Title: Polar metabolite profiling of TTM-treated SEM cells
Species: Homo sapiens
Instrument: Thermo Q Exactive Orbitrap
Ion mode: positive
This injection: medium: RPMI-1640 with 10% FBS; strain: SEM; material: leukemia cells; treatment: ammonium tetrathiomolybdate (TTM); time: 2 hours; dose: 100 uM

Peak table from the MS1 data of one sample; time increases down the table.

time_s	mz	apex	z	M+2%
945	141.066	3.4e5	-	-
945	143.082	3.3e5	-	-
945	159.077	3.2e5	-	-
945	173.093	3.1e5	-	-
945	139.051	2.9e5	-	-
945	171.077	2.8e5	-	-
945	169.098	2.5e5	-	-
945	168.069	2.1e5	-	-
945	215.103	2.1e5	-	-
945	132.066	2.1e5	-	-
945	127.051	1.9e5	-	-
945	245.114	1.7e5	-	-
945	157.098	1.6e5	-	-
945	367.006	1.5e5	-	-
945	153.066	1.4e5	-	-
945	149.071	1.4e5	-	-
945	192.087	1.3e5	-	-
945	126.067	1.2e5	-	-
945	266.088	1.1e5	-	-
945	99.056	1.0e5	-	-
945	141.103	9.7e4	-	-
945	167.046	9.6e4	-	-
945	204.087	9.2e4	-	-
945	139.087	8.6e4	-	-
945	252.145	8.5e4	-	-
945	127.087	8.4e4	-	-
945	214.072	8.4e4	-	-
948	125.108	8.3e4	-	-
949	123.081	1.1e5	-	-
950	313.144	1.5e5	-	-
950	277.201	1.0e5	-	-
951	252.160	8.8e4	-	-
951	339.265	8.3e4	-	-
954	152.048	9.3e5	-	-
954	399.252	1.9e5	-	-
954	114.068	8.8e4	-	-
954	437.347	8.2e4	-	-
959	170.118	1.9e5	-	-
959	156.102	9.0e4	-	-
961	101.060	8.6e4	-	-
963	229.200	1.0e5	-	-
966	198.113	1.3e5	-	-
967	428.277	2.6e5	1	-
967	382.878	1.3e5	-	-
967	214.100	1.1e5	-	-
967	205.087	1.1e5	-	-
967	173.118	1.0e5	-	-
967	193.144	9.9e4	-	-
967	217.192	8.4e4	-	-
968	239.140	7.4e5	-	-
968	327.009	4.0e5	-	-
968	276.196	3.2e5	-	-
968	279.160	2.7e5	1	-
968	226.181	2.6e5	-	-
968	244.191	1.9e5	-	-
968	400.245	1.0e5	-	-
968	464.375	9.4e4	-	-
968	153.091	8.4e4	-	-
969	172.134	9.6e5	-	-
969	109.102	2.0e5	-	-
969	169.134	1.1e5	-	-
969	396.917	1.1e5	-	-
969	117.139	1.1e5	-	-
969	86.060	1.1e5	-	-
969	212.129	1.1e5	-	-
970	193.134	2.3e5	-	-
970	331.003	1.3e5	-	-
970	383.219	1.0e5	-	-
970	222.113	8.3e4	-	-
972	172.117	2.0e5	-	-
974	155.107	2.1e5	-	-
974	173.137	1.0e5	-	-
975	284.198	5.4e5	-	-
975	436.343	2.6e5	-	-
975	241.155	1.6e5	-	-
975	254.176	1.1e5	-	-
975	273.254	9.4e4	-	-
979	329.006	3.7e5	-	-
979	313.176	1.1e5	-	-
980	185.093	7.6e5	-	-
980	147.077	3.4e5	-	-
980	201.088	2.0e5	-	-
980	219.098	1.8e5	-	-
980	189.088	1.5e5	-	-
982	168.139	4.2e5	-	-
982	240.143	1.1e5	-	-
984	163.076	1.1e5	-	-
984	154.087	9.0e4	-	-
989	391.962	1.2e5	-	-
991	163.133	1.1e5	-	-
995	180.045	1.4e5	-	-
1001	74.099	8.7e4	-	-
1023	256.984	9.2e4	-	-
1029	346.983	1.1e5	-	-
1029	280.984	9.7e4	-	-
1030	201.088	1.5e5	-	-
1030	440.945	1.1e5	-	-
1035	311.946	1.3e5	-	-
1039	185.093	6.6e5	-	-
1039	147.077	5.2e5	-	-
1039	117.066	2.1e5	-	-
1039	177.088	2.1e5	-	-
1039	201.088	2.0e5	-	-
1043	274.995	1.1e5	-	-
1050	197.017	1.2e5	-	-
1050	117.114	1.1e5	-	-
1058	375.938	2.0e5	-	-
1058	335.946	8.9e4	-	-
1062	400.889	1.4e5	-	-
1067	250.052	1.7e5	-	-
1070	378.902	1.3e5	-	-
1071	278.904	1.1e5	-	-
1071	322.911	1.0e5	-	-
1072	304.900	9.1e4	-	-
1074	297.961	1.2e5	-	-
1076	351.938	2.7e5	1	-
1076	452.882	2.5e5	1	-
1076	393.949	1.1e5	-	-
1076	199.170	1.0e5	-	-
1077	161.051	1.8e5	-	-
1077	198.002	1.1e5	-	-
1077	193.095	9.6e4	-	-
1078	140.959	1.1e5	-	-
1078	218.937	8.9e4	-	-
1084	143.040	3.5e5	-	-
1085	374.904	3.7e5	1	-
1085	296.927	1.7e5	-	-
1085	105.066	1.2e5	-	-
1085	300.886	8.9e4	-	-
1086	438.843	2.0e5	1	19
1086	202.922	1.4e5	-	-
1086	422.868	1.1e5	-	-
1086	135.077	9.3e4	-	-
1086	164.931	9.1e4	-	-
1088	202.934	1.2e5	-	-
1088	119.040	9.3e4	-	-
1089	356.857	1.6e5	-	-
1089	362.899	9.8e4	-	-
1089	268.894	9.5e4	-	-
1089	400.858	9.4e4	-	-
1090	396.849	1.2e5	-	-
1090	308.887	9.0e4	-	-
1090	218.949	8.7e4	-	-
1091	462.822	9.8e4	-	-
1096	158.166	3.3e5	-	-
1096	405.201	1.5e5	-	-
1096	181.034	1.2e5	-	-
1097	218.187	2.8e5	-	-
1097	214.228	9.1e4	-	-
1098	395.996	1.2e5	-	-
1099	179.036	3.3e5	-	-
1102	199.181	1.3e5	-	-
1103	129.139	5.7e5	-	-
1103	128.942	2.7e5	-	-
1103	135.102	2.4e5	-	-
1103	378.880	1.6e5	-	-
1104	149.060	1.9e5	-	-
1104	75.056	1.2e5	-	-
1105	259.152	3.0e5	-	-
1105	261.131	2.9e5	-	-
1105	136.022	1.6e5	-	-
1106	425.288	3.6e5	-	-
1106	112.112	2.5e5	-	-
1106	250.949	2.4e5	-	-
1106	773.758	2.1e5	-	-
1106	299.184	1.7e5	-	-
1106	528.889	1.4e5	-	-
1107	601.849	4.2e5	-	-
1107	316.921	3.4e5	-	-
1107	331.210	2.9e5	-	-
1107	939.751	2.9e5	-	-
1107	128.993	2.3e5	-	-
1107	876.279	2.3e5	-	-
1107	317.916	2.2e5	-	-
1107	488.870	2.1e5	-	-
1107	466.889	2.0e5	-	-
1107	484.896	1.9e5	-	-
1107	256.059	1.3e5	-	-
1107	70.316	1.2e5	-	-
1109	217.105	5.1e5	-	-
1109	499.830	4.7e5	-	-
1109	593.834	4.4e5	-	-
1109	426.869	4.0e5	-	-
1109	625.790	3.7e5	-	-
1109	837.730	2.5e5	-	-
1109	634.850	2.1e5	-	-
1109	297.922	2.0e5	-	-
1109	355.930	1.7e5	-	-
1110	833.787	8.9e5	-	-
1110	694.849	8.5e5	-	-
1110	707.813	8.0e5	-	-
1110	634.821	8.0e5	-	-
1110	212.033	7.9e5	-	-
1110	623.831	7.7e5	-	-
1110	643.840	6.3e5	-	-
1110	954.688	5.7e5	-	-
1110	319.904	5.2e5	-	-
1110	561.830	5.2e5	-	-
1110	781.306	3.4e5	-	-
1110	215.126	3.3e5	-	-
